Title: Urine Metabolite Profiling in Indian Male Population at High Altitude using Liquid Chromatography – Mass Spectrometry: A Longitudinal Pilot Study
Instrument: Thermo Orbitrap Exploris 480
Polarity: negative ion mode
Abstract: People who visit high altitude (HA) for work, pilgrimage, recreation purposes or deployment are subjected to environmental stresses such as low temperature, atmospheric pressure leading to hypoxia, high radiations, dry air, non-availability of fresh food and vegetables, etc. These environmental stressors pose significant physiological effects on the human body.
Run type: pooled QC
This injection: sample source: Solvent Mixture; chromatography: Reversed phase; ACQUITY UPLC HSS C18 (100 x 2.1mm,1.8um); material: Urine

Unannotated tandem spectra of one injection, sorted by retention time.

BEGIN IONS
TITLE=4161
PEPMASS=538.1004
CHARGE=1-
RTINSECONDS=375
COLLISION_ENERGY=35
187.0064 100
188.0098 39
189.0019 19
107.0498 16
79.9570 6
108.0532 5
189.0114 4
END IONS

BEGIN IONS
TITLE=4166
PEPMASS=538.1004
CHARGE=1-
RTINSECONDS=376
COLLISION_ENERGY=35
187.0064 100
107.0499 12
188.0098 7
79.9571 4
END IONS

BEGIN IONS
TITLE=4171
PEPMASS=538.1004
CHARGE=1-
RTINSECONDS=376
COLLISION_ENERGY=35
187.0063 100
188.0097 40
189.0020 18
107.0498 15
79.9570 6
108.0533 6
189.0115 4
END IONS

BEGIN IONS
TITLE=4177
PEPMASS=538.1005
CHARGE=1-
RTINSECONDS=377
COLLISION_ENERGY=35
187.0063 100
107.0499 12
188.0096 7
79.9570 4
END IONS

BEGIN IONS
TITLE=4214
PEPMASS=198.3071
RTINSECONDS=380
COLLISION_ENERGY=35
162.8386 100
160.8415 37
137.0968 4
72.9929 3
181.0865 3
END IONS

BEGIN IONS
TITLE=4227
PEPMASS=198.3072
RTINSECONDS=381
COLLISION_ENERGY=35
162.8385 100
160.8416 37
137.0967 5
181.0862 3
END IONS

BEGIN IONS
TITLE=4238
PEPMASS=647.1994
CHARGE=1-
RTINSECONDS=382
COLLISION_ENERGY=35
187.0063 100
107.0498 7
188.0098 6
79.9569 3
END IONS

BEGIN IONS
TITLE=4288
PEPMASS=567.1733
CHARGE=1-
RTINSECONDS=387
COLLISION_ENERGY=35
187.0063 100
107.0498 8
188.0098 5
79.9570 3
END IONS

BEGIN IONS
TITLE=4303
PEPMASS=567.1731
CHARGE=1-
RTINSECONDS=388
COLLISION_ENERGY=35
187.0064 100
107.0499 9
188.0099 6
79.9571 4
113.0240 3
END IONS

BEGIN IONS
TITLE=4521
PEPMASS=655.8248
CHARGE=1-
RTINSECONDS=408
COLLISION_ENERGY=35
385.1673 100
386.1706 16
96.9597 9
355.1571 7
113.0241 4
END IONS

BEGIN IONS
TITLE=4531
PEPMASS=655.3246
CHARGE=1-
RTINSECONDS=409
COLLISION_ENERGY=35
385.1672 100
386.1709 19
355.1573 13
96.9598 8
113.0242 6
209.0810 5
269.1498 4
193.0344 4
85.0293 4
END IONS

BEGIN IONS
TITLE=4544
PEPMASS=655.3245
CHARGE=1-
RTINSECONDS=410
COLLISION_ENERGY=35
385.1671 100
386.1702 19
355.1573 19
370.1324 11
113.0241 11
96.9598 9
269.1503 6
356.1609 4
209.0816 4
193.0349 4
END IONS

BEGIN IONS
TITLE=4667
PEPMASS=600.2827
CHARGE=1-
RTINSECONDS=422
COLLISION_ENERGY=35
600.2829 100
96.9597 68
END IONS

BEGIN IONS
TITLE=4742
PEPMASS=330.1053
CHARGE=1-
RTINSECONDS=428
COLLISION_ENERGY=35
271.0636 100
191.1071 34
272.0668 12
79.9571 7
330.1088 6
75.0085 5
113.0240 4
85.0292 4
192.1105 4
END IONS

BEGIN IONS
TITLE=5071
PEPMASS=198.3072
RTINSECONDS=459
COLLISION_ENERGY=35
162.8385 100
160.8415 36
74.0244 8
155.1072 5
END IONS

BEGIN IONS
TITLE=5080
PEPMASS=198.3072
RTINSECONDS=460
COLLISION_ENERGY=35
162.8385 100
160.8416 34
74.0245 7
155.1075 4
END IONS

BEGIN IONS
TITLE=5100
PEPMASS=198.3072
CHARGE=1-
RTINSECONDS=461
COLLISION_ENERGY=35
162.8385 100
160.8416 33
74.0245 7
155.1074 4
END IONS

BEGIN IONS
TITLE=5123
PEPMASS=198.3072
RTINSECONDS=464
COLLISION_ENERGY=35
162.8386 100
160.8416 37
74.0245 7
155.1074 5
END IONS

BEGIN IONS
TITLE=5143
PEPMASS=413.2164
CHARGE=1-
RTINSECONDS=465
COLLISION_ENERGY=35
75.0085 100
113.0241 92
85.0292 75
413.2201 53
71.0136 32
59.0137 25
87.0085 19
72.9928 13
237.1487 11
99.0084 9
END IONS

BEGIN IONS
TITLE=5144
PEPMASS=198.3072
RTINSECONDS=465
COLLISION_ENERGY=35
162.8385 100
160.8415 36
74.0245 5
155.1076 5
END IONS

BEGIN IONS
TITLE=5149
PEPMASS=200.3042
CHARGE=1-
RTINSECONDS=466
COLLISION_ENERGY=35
162.8386 100
164.8356 92
158.1182 16
139.1124 4
END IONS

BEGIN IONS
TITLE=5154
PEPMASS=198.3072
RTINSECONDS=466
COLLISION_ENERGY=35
162.8386 100
160.8416 34
74.0245 5
155.1073 3
END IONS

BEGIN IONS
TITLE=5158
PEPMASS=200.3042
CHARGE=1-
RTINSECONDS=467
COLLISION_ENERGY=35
162.8386 100
164.8356 90
158.1181 12
139.1126 5
END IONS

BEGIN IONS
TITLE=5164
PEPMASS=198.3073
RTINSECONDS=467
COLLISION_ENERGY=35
162.8386 100
160.8415 37
74.0245 6
155.1076 3
END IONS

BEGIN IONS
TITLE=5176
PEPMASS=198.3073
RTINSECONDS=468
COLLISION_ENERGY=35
162.8385 100
160.8416 34
74.0245 6
155.1071 3
END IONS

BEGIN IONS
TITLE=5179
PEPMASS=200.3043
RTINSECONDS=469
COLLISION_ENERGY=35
162.8385 100
164.8356 94
158.1180 17
139.1124 5
87.0448 4
END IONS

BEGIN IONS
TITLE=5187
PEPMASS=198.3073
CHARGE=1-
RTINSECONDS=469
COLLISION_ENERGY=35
162.8386 100
160.8417 36
74.0246 7
END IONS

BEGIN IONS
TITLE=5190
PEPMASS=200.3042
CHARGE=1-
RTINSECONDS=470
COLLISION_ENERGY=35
162.8386 100
164.8356 96
158.1181 14
139.1125 4
87.0449 3
END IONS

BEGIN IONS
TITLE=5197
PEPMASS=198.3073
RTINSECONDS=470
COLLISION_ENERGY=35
162.8386 100
160.8416 38
74.0245 5
155.1072 3
END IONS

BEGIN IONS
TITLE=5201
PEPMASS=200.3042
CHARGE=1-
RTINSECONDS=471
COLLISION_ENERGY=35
162.8386 100
164.8356 94
158.1181 11
139.1124 3
87.0449 3
END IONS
